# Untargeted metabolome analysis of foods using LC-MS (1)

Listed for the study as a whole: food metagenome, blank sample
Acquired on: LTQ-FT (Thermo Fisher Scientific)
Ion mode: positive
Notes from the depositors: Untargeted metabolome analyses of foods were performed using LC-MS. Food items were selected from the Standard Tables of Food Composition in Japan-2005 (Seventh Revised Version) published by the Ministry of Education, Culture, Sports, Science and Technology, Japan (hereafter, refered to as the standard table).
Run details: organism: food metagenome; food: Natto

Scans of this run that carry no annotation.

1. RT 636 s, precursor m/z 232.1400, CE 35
peaks <- data.frame(mz_array = c(157.017, 158.052, 172.102, 173.038, 197.059, 198.075, 214.221, 215.078, 222.980),
  intensity_array = c(133, 116, 151, 174, 85, 78, 164, 999, 88))

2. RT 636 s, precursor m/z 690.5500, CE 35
peaks <- data.frame(mz_array = c(415.192, 429.295, 474.059, 500.378, 501.378, 504.718, 518.483, 544.431, 562.466, 575.568, 636.519, 672.473, 673.313, 674.511),
  intensity_array = c(206, 279, 185, 242, 329, 184, 385, 382, 164, 189, 176, 999, 611, 166))

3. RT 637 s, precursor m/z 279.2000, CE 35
peaks <- data.frame(mz_array = c(130.005, 204.791, 221.171, 222.142, 225.138, 243.186, 247.971, 248.878, 257.288, 261.301, 262.303, 265.135, 266.749, 269.935),
  intensity_array = c(60, 93, 119, 61, 181, 152, 85, 83, 69, 491, 103, 46, 79, 999))

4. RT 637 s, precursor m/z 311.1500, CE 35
peaks <- data.frame(mz_array = c(156.088, 242.168, 275.104, 280.349, 282.037, 288.014, 291.188, 292.688, 296.976, 301.908, 302.717, 303.324),
  intensity_array = c(307, 79, 66, 53, 150, 113, 123, 105, 62, 999, 108, 91))

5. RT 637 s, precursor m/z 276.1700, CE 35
peaks <- data.frame(mz_array = c(129.010, 175.166, 214.149, 232.119, 240.171, 241.174, 258.141, 259.123),
  intensity_array = c(262, 64, 59, 167, 100, 88, 999, 516))

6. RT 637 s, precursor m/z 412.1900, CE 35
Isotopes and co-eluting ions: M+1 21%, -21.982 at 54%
peaks <- data.frame(mz_array = c(248.142, 249.178, 266.096, 275.018, 376.310, 377.271, 394.250, 395.335, 403.189),
  intensity_array = c(72, 81, 185, 57, 72, 71, 758, 999, 55))

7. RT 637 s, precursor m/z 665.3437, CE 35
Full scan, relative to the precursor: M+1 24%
peaks <- data.frame(mz_array = c(276.201, 390.278, 621.431, 647.367),
  intensity_array = c(90, 999, 64, 120))

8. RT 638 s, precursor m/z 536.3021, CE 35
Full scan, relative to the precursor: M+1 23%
peaks <- data.frame(mz_array = c(260.227, 276.313, 302.247, 381.274, 385.329, 390.171, 406.016, 409.292, 452.085, 489.815, 500.268, 507.607, 517.435, 518.350),
  intensity_array = c(121, 88, 76, 186, 212, 999, 73, 131, 73, 74, 185, 109, 371, 215))

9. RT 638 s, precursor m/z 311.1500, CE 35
peaks <- data.frame(mz_array = c(156.065, 222.891, 225.285, 242.891, 243.807, 245.309, 251.937, 255.246, 273.217, 290.153, 299.340, 302.096, 302.993, 305.666),
  intensity_array = c(999, 49, 66, 125, 139, 52, 123, 76, 132, 72, 149, 861, 368, 137))

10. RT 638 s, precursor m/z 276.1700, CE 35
peaks <- data.frame(mz_array = c(128.983, 157.090, 157.999, 175.109, 214.130, 215.160, 217.074, 232.179, 240.086, 241.116, 258.143, 259.125),
  intensity_array = c(226, 81, 40, 75, 78, 43, 50, 211, 95, 89, 999, 619))

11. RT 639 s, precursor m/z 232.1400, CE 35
peaks <- data.frame(mz_array = c(157.019, 158.011, 172.129, 173.043, 197.114, 198.177, 214.092, 215.082, 222.865),
  intensity_array = c(122, 88, 102, 167, 68, 78, 130, 999, 59))

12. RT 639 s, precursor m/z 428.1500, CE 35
peaks <- data.frame(mz_array = c(209.919, 216.097, 228.064, 234.189, 257.061, 264.036, 272.279, 290.128, 299.119, 300.097, 313.256, 393.085, 410.239, 411.293),
  intensity_array = c(46, 42, 582, 53, 81, 41, 41, 46, 46, 84, 43, 173, 999, 192))
